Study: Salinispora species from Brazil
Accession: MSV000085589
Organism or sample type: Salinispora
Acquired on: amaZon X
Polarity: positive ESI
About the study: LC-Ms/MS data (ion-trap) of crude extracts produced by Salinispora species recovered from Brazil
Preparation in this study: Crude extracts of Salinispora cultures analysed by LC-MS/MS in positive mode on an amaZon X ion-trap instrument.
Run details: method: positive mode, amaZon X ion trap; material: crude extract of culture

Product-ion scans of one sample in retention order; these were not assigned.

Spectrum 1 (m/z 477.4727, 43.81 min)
strong (>30%): 337.145
medium (5-30%): 338.117 243.056 215.035

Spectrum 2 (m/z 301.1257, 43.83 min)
strong (>30%): 283.273 254.117

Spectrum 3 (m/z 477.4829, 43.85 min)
strong (>30%): 337.125
medium (5-30%): 377.170 338.136 215.032
weak (<5%): 243.047

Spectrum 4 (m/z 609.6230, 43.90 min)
strong (>30%): 509.250 469.247 331.185
medium (5-30%): 537.290 523.290 510.260 470.267 375.227 347.147 332.223 315.182 287.111 271.130 259.052 257.094 243.089 227.153
weak (<5%): 303.122 288.089

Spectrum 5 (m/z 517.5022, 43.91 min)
strong (>30%): 500.340 499.346
medium (5-30%): 417.711 360.167 359.231 349.170
weak (<5%): 501.354 481.321 400.117 372.993

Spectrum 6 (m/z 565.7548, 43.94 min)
strong (>30%): 465.238 425.219
medium (5-30%): 479.285 466.276 426.197 331.145 303.147 287.123 271.134 243.081 227.100 215.104

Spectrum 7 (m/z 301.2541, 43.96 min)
strong (>30%): 272.335 245.043

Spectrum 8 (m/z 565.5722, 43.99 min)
strong (>30%): 466.225 465.231 425.212 287.109
medium (5-30%): 479.267 426.230 331.162 303.110 271.133 243.090 227.054 215.052

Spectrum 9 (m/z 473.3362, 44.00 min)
strong (>30%): 464.275 456.354 455.292 315.133
medium (5-30%): 464.843 430.280 388.398 373.198 371.191 316.031 305.070 210.043
weak (<5%): 346.179 333.180 232.054

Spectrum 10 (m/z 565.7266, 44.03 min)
strong (>30%): 465.271 425.180 287.136
medium (5-30%): 466.300 426.204 331.167 303.103 288.116 271.100 259.130
weak (<5%): 467.218

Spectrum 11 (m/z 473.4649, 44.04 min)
strong (>30%): 464.301 456.313 455.306 315.182
medium (5-30%): 465.711 464.825 457.368 429.305 373.682 373.169 316.110 306.307 305.169 302.742 301.158 276.055 260.898 233.179 210.086
weak (<5%): 316.304

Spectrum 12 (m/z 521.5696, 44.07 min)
strong (>30%): 421.221 381.169
medium (5-30%): 422.192 382.174 298.352 287.102 270.318 259.109 243.081

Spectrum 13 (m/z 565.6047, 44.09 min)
strong (>30%): 465.220 425.210 287.132
medium (5-30%): 466.279 426.225 331.178 303.133 288.117 271.137 259.114 243.091 227.079 215.036
weak (<5%): 479.221

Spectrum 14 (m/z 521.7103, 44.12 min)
strong (>30%): 421.214 381.194
medium (5-30%): 422.254 382.187 298.309 287.145 259.084 243.089
weak (<5%): 317.158

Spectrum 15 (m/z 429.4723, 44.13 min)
strong (>30%): 420.173 411.279 385.148 361.055 345.148 219.117
medium (5-30%): 412.219 370.180 359.335 357.245 313.242 286.272 283.961 272.110 271.199 261.083 231.117
weak (<5%): 257.178

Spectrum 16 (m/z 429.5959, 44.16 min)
strong (>30%): 420.218 393.374 329.133 271.033
medium (5-30%): 412.301 412.049 411.237 398.242 394.087 345.274 344.210 331.117 314.304 313.337 290.679 272.086 261.109 232.117

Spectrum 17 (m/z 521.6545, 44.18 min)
strong (>30%): 421.190 381.175
medium (5-30%): 422.172 382.192 287.134 270.314 259.068 243.068
weak (<5%): 298.304

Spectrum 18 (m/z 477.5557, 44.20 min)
strong (>30%): 377.185 337.156
medium (5-30%): 378.210 338.122 243.122 215.043

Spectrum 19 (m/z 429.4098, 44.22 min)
strong (>30%): 412.267 411.290 271.123
medium (5-30%): 386.305 385.179 350.211 329.179 304.804 293.148 272.179 261.089 253.092

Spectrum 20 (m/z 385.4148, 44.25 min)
strong (>30%): 338.367 227.105
medium (5-30%): 328.209 242.804

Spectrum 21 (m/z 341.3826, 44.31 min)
strong (>30%): 323.211 227.117
medium (5-30%): 322.180 297.299 213.147 209.149

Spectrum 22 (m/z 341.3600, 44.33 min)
strong (>30%): 313.181 237.211

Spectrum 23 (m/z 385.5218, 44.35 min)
strong (>30%): 368.309 366.211 340.336 228.092 227.026
medium (5-30%): 213.117

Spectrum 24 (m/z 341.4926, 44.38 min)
strong (>30%): 323.251

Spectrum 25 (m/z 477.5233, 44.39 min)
strong (>30%): 337.130
medium (5-30%): 378.147 377.149 338.137 243.071 215.042

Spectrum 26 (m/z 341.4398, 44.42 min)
strong (>30%): 210.929

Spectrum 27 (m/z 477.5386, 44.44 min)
strong (>30%): 337.152
medium (5-30%): 377.169 338.133 243.087 215.057

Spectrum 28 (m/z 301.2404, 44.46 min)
strong (>30%): 283.242 282.239
medium (5-30%): 282.379 245.145

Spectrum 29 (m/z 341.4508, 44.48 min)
strong (>30%): 323.117 299.304
medium (5-30%): 296.211
weak (<5%): 279.980

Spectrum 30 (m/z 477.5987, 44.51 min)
strong (>30%): 337.153
medium (5-30%): 377.151 351.155 338.145 215.064
